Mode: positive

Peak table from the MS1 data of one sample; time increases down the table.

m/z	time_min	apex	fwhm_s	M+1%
482.403	13.45	1.5e1	3	-
145.963	13.47	2.1e1	6	-
101.073	13.47	1.8e1	13	-
493.170	13.47	1.4e1	4	-
101.016	13.47	1.0e1	3	-
540.207	13.48	3.4e1	9	-
142.994	13.48	1.8e1	5	-
443.345	13.49	2.9e1	9	-
336.343	13.49	2.0e1	7	-
436.275	13.49	9.1e0	5	-
965.552	13.50	4.1e1	3	-
115.969	13.50	2.3e1	5	-
100.015	13.50	1.7e1	13	-
531.402	13.50	1.4e1	3	-
101.513	13.50	1.0e1	6	-
435.259	13.50	2.4e1	6	-
313.272	13.50	1.4e1	3	-
117.966	13.50	9.1e0	3	-
245.893	13.51	1.8e1	3	-
156.999	13.51	1.0e1	5	-
102.093	13.51	9.1e0	4	-
987.523	13.51	8.1e0	5	-
143.964	13.52	4.5e1	8	-
113.969	13.52	1.7e1	12	-
138.984	13.52	1.2e1	4	-
391.285	13.52	9.1e0	3	-
466.272	13.53	4.8e1	6	-
144.989	13.53	1.2e1	5	-
264.258	13.53	8.4e0	6	-
112.521	13.55	3.1e1	9	-
965.531	13.55	2.6e1	7	-
291.123	13.55	1.6e1	5	-
243.892	13.56	3.3e1	6	-
639.129	13.56	1.4e1	3	-
113.965	13.56	1.8e1	4	-
270.608	13.56	1.3e1	6	-
138.981	13.56	1.0e1	6	-
491.291	13.57	2.9e1	9	-
165.986	13.57	1.4e1	5	-
510.279	13.57	8.1e0	3	-
541.194	13.58	4.8e1	7	47
291.618	13.58	1.6e1	4	-
141.968	13.59	4.5e1	6	-
540.192	13.59	2.7e1	4	-
537.198	13.60	2.6e1	9	-
509.290	13.60	2.0e1	8	-
117.967	13.60	9.1e0	3	-
284.929	13.61	1.3e1	5	-
492.190	13.61	8.1e0	5	-
640.122	13.61	8.1e0	4	-
541.203	13.61	3.8e1	3	-
313.273	13.61	1.7e1	3	-
156.999	13.61	9.1e0	5	-
186.989	13.64	2.7e1	7	-
540.207	13.64	2.3e1	9	-
422.380	13.64	1.0e1	6	-
591.126	13.65	9.1e0	3	-
270.103	13.66	5.9e1	11	21
484.293	13.66	1.8e1	6	-
918.510	13.66	1.2e1	5	-
184.993	13.67	5.4e1	21	-
302.990	13.67	4.7e1	11	-
115.972	13.67	2.4e1	5	-
491.179	13.67	1.8e1	4	-
142.995	13.67	1.5e1	11	-
399.315	13.67	1.3e1	4	-
337.293	13.67	5.8e1	5	-
102.136	13.67	1.4e1	6	-
101.014	13.67	1.1e1	8	-
179.004	13.68	9.1e0	4	-
435.270	13.69	1.7e1	3	-
110.024	13.70	2.7e1	18	-
834.622	13.70	1.2e1	4	-
156.995	13.71	1.2e1	11	-
158.962	13.72	9.1e0	4	-
100.017	13.72	1.9e1	13	-
284.919	13.72	9.4e0	5	-
143.965	13.73	4.7e1	10	-
313.267	13.73	1.2e1	3	-
541.200	13.74	2.6e1	5	-
245.894	13.74	1.7e1	5	-
117.970	13.74	9.1e0	3	-
399.326	13.75	1.5e1	8	-
333.151	13.75	1.0e1	4	-
487.377	13.75	9.1e0	4	-
145.964	13.76	1.9e1	9	-
417.252	13.78	5.6e1	11	-
144.990	13.78	1.2e1	5	-
196.000	13.78	9.1e0	6	-
491.188	13.79	1.8e1	7	-
429.337	13.80	2.1e1	9	-
100.013	13.80	1.2e1	3	-
524.378	13.81	4.6e1	8	-
408.382	13.81	2.0e1	5	-
746.591	13.81	1.2e1	3	-
102.133	13.82	9.1e0	6	-
337.285	13.83	4.5e1	7	-
141.989	13.83	3.3e1	3	-
165.992	13.83	1.7e1	5	-
364.350	13.83	1.4e1	4	-
145.960	13.84	2.6e1	11	-
142.996	13.84	2.0e1	7	-
613.215	13.85	9.1e0	3	-
570.466	13.85	8.6e0	4	-
115.972	13.86	2.3e1	4	-
263.248	13.86	2.1e1	6	-
284.927	13.86	1.9e1	3	-
280.274	13.87	1.4e1	5	-
639.150	13.87	1.0e1	5	-
186.985	13.88	2.6e1	4	-
378.352	13.88	1.1e1	3	-
451.373	13.88	8.8e0	7	-
141.002	13.88	4.0e1	16	-
243.896	13.88	3.1e1	3	-
241.898	13.88	1.8e1	6	-
435.262	13.91	1.4e1	4	-
286.908	13.92	1.4e1	3	-
101.016	13.92	1.2e1	4	-
491.186	13.93	1.3e1	5	-
155.006	13.93	8.4e0	3	-
619.444	13.94	1.1e1	4	-
540.459	13.94	1.0e1	5	-
145.959	13.94	2.6e1	4	-
113.969	13.96	1.5e1	13	-
186.990	13.97	2.7e1	5	-
100.017	13.97	1.8e1	6	-
101.010	13.98	1.0e1	3	-
182.973	13.99	3.6e1	6	-
112.524	13.99	2.8e1	8	-
506.270	14.01	2.2e1	5	-
312.267	14.02	2.5e1	5	-
102.138	14.02	1.3e1	3	-
378.356	14.02	9.8e0	5	-
687.130	14.02	9.5e0	4	-
141.992	14.03	2.8e1	9	-
145.966	14.03	2.4e1	4	-
599.416	14.03	1.6e1	5	-
613.215	14.03	1.5e1	4	-
600.428	14.03	9.1e0	3	-
256.929	14.04	1.2e1	5	-
302.983	14.05	2.1e1	4	-
917.539	14.05	1.1e1	4	-
686.149	14.05	9.1e0	3	-
578.210	14.06	2.9e1	5	-
614.489	14.06	1.7e1	5	-
101.514	14.06	1.2e1	3	-
290.620	14.07	3.1e1	6	-
506.260	14.08	3.0e1	5	-
110.022	14.08	1.9e1	3	-
332.154	14.09	2.6e1	4	-
374.311	14.09	1.4e1	5	-
397.392	14.09	1.3e1	3	-
114.019	14.09	1.1e1	11	-
112.522	14.10	3.2e1	54	-
542.212	14.10	2.5e1	5	-
291.617	14.10	2.1e1	4	-
117.967	14.10	1.8e1	4	-
1023.498	14.10	1.1e1	5	-
353.337	14.11	2.9e1	4	-
355.290	14.11	1.3e1	8	-
965.544	14.12	5.0e1	7	-
337.285	14.12	3.6e1	9	-
817.437	14.12	2.0e1	6	-
302.991	14.12	1.9e1	4	-
123.123	14.12	1.3e1	3	-
102.132	14.12	9.5e0	4	-
526.440	14.13	1.8e1	7	-
987.535	14.14	1.7e1	5	-
109.108	14.14	1.4e1	5	-
537.201	14.15	2.8e1	7	-
101.075	14.15	2.6e1	14	-
141.002	14.15	2.6e1	6	-
223.995	14.15	2.5e1	8	-
284.918	14.15	1.6e1	4	-
503.229	14.15	1.2e1	6	-
378.367	14.15	1.2e1	4	-
157.002	14.15	1.0e1	3	-
540.201	14.16	4.1e1	13	-
186.988	14.16	2.5e1	7	-
528.324	14.16	1.7e1	5	-
115.970	14.16	2.7e1	14	-
625.327	14.16	1.5e1	5	-
640.133	14.16	1.4e1	5	-
578.211	14.17	2.4e1	5	-
614.483	14.17	1.6e1	2	-
947.540	14.17	1.5e1	7	-
336.162	14.18	2.7e1	3	-
570.457	14.18	2.7e1	5	-
713.471	14.18	1.1e1	4	-
450.280	14.18	1.0e1	3	-
271.102	14.19	5.5e1	14	-
966.546	14.19	1.9e1	2	-
165.998	14.19	1.5e1	6	-
110.022	14.19	1.3e1	7	-
435.270	14.19	1.2e1	3	-
540.209	14.20	5.1e1	14	-
506.255	14.20	3.1e1	8	-
140.996	14.20	2.7e1	4	-
512.245	14.20	1.7e1	3	-
452.417	14.20	1.6e1	4	-
